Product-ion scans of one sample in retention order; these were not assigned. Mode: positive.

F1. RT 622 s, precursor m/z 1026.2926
    207.0313 | 1
    221.0850 | 1
    223.0642 | 3
    267.0004 | 4
    281.0508 | 11
    285.0089 | 1
    295.1023 | 1
    297.0826 | 4
    299.0605 | 2
    341.0180 | 11
    355.0699 | 43
    356.0710 | 2
    359.0282 | 2
    369.1214 | 1
    371.1015 | 42
    372.1002 | 2
    415.0360 | 2
    429.0887 | 22
    430.0906 | 1
    445.1204 | 22
    446.1180 | 1
    503.1074 | 6
    519.1388 | 4
    577.1246 | 1
    597.8583 | 1
    1026.2942 | 100

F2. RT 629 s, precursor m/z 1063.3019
    221.0845 | 2
    223.0645 | 2
    266.9966 | 3
    281.0518 | 7
    297.0842 | 3
    299.0609 | 2
    341.0196 | 8
    355.0708 | 30
    371.1011 | 29
    415.0380 | 1
    429.0889 | 14
    445.1206 | 18
    503.1064 | 5
    519.1476 | 2
    613.8894 | 3
    614.8865 | 2
    615.8895 | 2
    915.3267 | 2
    920.2706 | 2
    921.3024 | 4
    922.2967 | 17
    923.3096 | 11
    1002.2858 | 1
    1003.2791 | 24
    1003.3421 | 2
    1021.2973 | 1
    1022.2510 | 1
    1063.3009 | 100

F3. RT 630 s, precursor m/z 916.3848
    610.8725 | 22
    611.8768 | 100
    612.8831 | 98
    613.8903 | 62
    614.8950 | 9
    913.3913 | 4

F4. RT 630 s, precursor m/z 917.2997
    610.8964 | 4
    611.8783 | 27
    612.8823 | 100
    613.8884 | 75
    614.8954 | 18
    914.3922 | 5

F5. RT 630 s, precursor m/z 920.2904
    612.8804 | 5
    613.8917 | 42
    614.8952 | 94
    615.8979 | 100
    616.9003 | 6

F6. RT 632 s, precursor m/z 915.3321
    609.8674 | 6
    610.8737 | 54
    611.8804 | 57
    612.8860 | 37
    613.8923 | 14
    614.8947 | 2
    912.3964 | 1
    915.3325 | 100

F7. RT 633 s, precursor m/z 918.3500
    611.8965 | 4
    612.8871 | 27
    613.8912 | 100
    614.8995 | 28
    615.8981 | 2
    915.3994 | 3
    918.3496 | 96

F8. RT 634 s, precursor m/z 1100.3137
    207.0321 | 1
    221.0864 | 1
    223.0658 | 2
    266.9986 | 2
    281.0517 | 8
    295.1049 | 1
    297.0836 | 3
    299.0609 | 1
    341.0183 | 8
    355.0716 | 30
    356.0742 | 2
    359.0292 | 1
    369.1232 | 1
    371.1021 | 32
    372.1027 | 2
    415.0376 | 1
    429.0901 | 17
    430.0904 | 1
    445.1211 | 18
    446.1193 | 1
    503.1061 | 6
    519.1420 | 4
    577.1377 | 1
    612.8876 | 2
    613.8913 | 4
    614.9003 | 2
    918.2831 | 1
    1100.3125 | 100

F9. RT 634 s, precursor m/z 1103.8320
    266.9984 | 11
    281.0511 | 28
    282.0519 | 12
    283.0522 | 12
    297.0814 | 12
    341.0208 | 20
    342.0204 | 13
    343.0181 | 15
    355.0707 | 95
    356.0715 | 58
    357.0701 | 58
    358.0670 | 24
    359.0699 | 14
    371.1015 | 100
    372.1034 | 56
    373.0998 | 62
    374.1006 | 23
    429.0889 | 46
    430.0920 | 31
    431.0905 | 37
    432.0894 | 16
    445.1207 | 51
    446.1235 | 40
    447.1199 | 36
    448.1172 | 21
    449.1168 | 11
    504.1083 | 11
    505.1028 | 13

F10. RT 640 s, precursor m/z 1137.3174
    207.0307 | 1
    221.0852 | 1
    223.0625 | 2
    266.9983 | 2
    281.0510 | 6
    285.0111 | 1
    295.1037 | 1
    297.0835 | 3
    299.0608 | 2
    341.0171 | 7
    355.0701 | 28
    356.0686 | 1
    359.0286 | 1
    369.1259 | 1
    371.1008 | 31
    372.1028 | 2
    415.0375 | 1
    429.0872 | 17
    430.0897 | 1
    445.1189 | 19
    446.1213 | 1
    503.1068 | 6
    519.1361 | 4
    577.1210 | 1
    593.1566 | 1
    1137.3207 | 100

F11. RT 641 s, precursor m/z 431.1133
    116.9686 | 12
    134.9790 | 3
    195.0362 | 63
    237.0835 | 100
    431.1086 | 9

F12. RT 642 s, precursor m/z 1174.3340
    221.0841 | 1
    223.0647 | 1
    266.9998 | 2
    281.0525 | 6
    295.1016 | 1
    297.0828 | 2
    299.0617 | 1
    341.0194 | 7
    355.0713 | 28
    356.0733 | 2
    359.0293 | 1
    369.1243 | 1
    371.1021 | 33
    372.1043 | 2
    415.0387 | 1
    429.0894 | 19
    430.0898 | 1
    445.1212 | 20
    446.1256 | 1
    503.1093 | 5
    519.1382 | 4
    577.1245 | 1
    1174.3359 | 100

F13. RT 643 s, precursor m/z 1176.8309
    267.0003 | 1
    281.0516 | 4
    282.0529 | 1
    297.0828 | 2
    299.0671 | 1
    341.0185 | 4
    342.0185 | 2
    343.0172 | 1
    355.0714 | 14
    356.0715 | 7
    357.0685 | 5
    358.0688 | 1
    371.1016 | 17
    372.1036 | 8
    373.1003 | 6
    374.1002 | 2
    429.0893 | 8
    430.0902 | 4
    431.0881 | 4
    445.1210 | 9
    446.1223 | 5
    447.1194 | 4
    448.1202 | 1
    503.1098 | 2
    504.1066 | 2
    505.1062 | 1
    519.1412 | 1
    1176.8345 | 100

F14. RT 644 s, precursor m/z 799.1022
    217.0177 | 51
    393.0387 | 2
    411.0472 | 100
    587.0697 | 6
    605.0753 | 35
    799.1073 | 19

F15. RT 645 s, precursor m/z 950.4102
    612.8868 | 2
    613.8925 | 21
    614.8974 | 2
    644.9433 | 3
    645.9475 | 47
    646.9526 | 3
    950.4091 | 100

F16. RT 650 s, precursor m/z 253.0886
    59.0630 | 41
    88.9374 | 2
    114.9528 | 2
    116.9683 | 63
    134.9784 | 5
    152.9892 | 2
    195.0363 | 100
    253.0895 | 12

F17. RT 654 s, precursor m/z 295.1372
    116.9676 | 48
    134.9775 | 6
    152.9886 | 3
    195.0351 | 91
    237.0826 | 100
    295.1339 | 3

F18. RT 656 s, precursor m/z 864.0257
    59.0636 | 53
    564.4953 | 20
    578.4899 | 62
    578.5231 | 83
    590.5156 | 42
    592.5117 | 63
    721.0690 | 23
    846.7120 | 100

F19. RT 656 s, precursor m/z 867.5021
    253.2534 | 4
    578.6763 | 2
    579.5323 | 100
    580.5364 | 74

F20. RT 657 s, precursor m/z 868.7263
    253.2526 | 2
    579.5337 | 53
    580.5359 | 100
    581.5384 | 94
    866.0286 | 2

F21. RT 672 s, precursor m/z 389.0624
    116.9687 | 24
    134.9791 | 4
    195.0369 | 100
    371.0539 | 20
    389.0665 | 7

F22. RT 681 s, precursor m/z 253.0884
    59.0628 | 42
    88.9378 | 2
    116.9680 | 67
    134.9784 | 5
    152.9894 | 3
    195.0360 | 100
    253.0904 | 13

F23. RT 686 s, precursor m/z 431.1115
    116.9679 | 14
    134.9787 | 3
    195.0358 | 64
    237.0825 | 100
    431.1097 | 10

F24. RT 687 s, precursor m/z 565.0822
    116.9684 | 2
    195.0360 | 22
    268.9481 | 3
    310.9969 | 5
    329.0070 | 12
    353.0445 | 3
    371.0547 | 100
    565.0809 | 11

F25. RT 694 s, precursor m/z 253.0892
    59.0628 | 41
    88.9372 | 2
    116.9685 | 61
    134.9789 | 6
    152.9889 | 3
    195.0360 | 100
    253.0903 | 15

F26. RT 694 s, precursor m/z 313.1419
    62.9838 | 2
    65.0411 | 5
    91.0559 | 80
    119.0866 | 5
    121.0312 | 7
    149.0246 | 100
    205.0853 | 26
    205.1009 | 4
    226.9857 | 7
    239.0646 | 9
    277.2152 | 2
    295.2232 | 8
    295.2317 | 13
    296.1945 | 6
    296.2632 | 5

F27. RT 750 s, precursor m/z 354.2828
    55.0570 | 1
    59.0514 | 11
    87.0455 | 7
    101.0939 | 1
    103.0759 | 23
    117.0915 | 3
    119.0725 | 1
    163.1320 | 3
    175.1342 | 19
    195.0354 | 2
    203.1277 | 2
    232.9813 | 4
    273.2602 | 4
    279.1630 | 3
    279.2359 | 2
    291.2660 | 3
    294.0085 | 6
    309.2303 | 6
    312.9720 | 9
    319.2625 | 10
    319.3009 | 2
    336.1732 | 5
    336.2433 | 2
    337.2234 | 36
    337.2866 | 2
    337.3211 | 2
    337.3368 | 2
    354.2844 | 100

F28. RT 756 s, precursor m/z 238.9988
    59.0506 | 7
    59.0622 | 3
    77.0412 | 7
    80.9500 | 3
    88.9382 | 4
    89.0584 | 5
    105.0342 | 34
    114.9498 | 4
    116.9682 | 50
    117.9710 | 19
    118.9754 | 5
    119.0860 | 3
    133.1023 | 3
    134.9780 | 3
    135.9787 | 5
    136.9823 | 3
    152.8907 | 3
    154.9930 | 3
    163.0753 | 66
    165.1287 | 3
    178.9861 | 4
    180.9810 | 5
    195.0347 | 5
    196.0409 | 19
    197.0415 | 55
    221.1591 | 3
    222.1232 | 5
    239.0005 | 100

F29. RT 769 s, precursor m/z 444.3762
    59.0630 | 59
    89.0604 | 3
    121.0643 | 3
    121.0963 | 3
    129.0518 | 3
    133.0867 | 4
    139.1092 | 3
    165.0980 | 4
    167.1070 | 3
    185.1180 | 20
    209.1202 | 2
    217.0254 | 4
    250.1757 | 14
    297.2409 | 7
    315.1799 | 43
    347.3164 | 6
    351.0706 | 3
    364.3416 | 7
    384.2201 | 13
    409.3667 | 7
    427.3056 | 82
    427.3782 | 34
    444.3782 | 100

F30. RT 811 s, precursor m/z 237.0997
    88.9374 | 5
    114.9524 | 4
    116.9684 | 100
    134.9786 | 7
    152.9893 | 2
    195.0365 | 81

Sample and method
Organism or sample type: Homo sapiens
Study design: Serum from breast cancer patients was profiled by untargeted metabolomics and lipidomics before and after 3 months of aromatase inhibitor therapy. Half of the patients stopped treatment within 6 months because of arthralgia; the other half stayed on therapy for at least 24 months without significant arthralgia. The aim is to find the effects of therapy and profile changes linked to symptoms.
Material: lipid standards
Run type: standard
Method: positive mode
Study: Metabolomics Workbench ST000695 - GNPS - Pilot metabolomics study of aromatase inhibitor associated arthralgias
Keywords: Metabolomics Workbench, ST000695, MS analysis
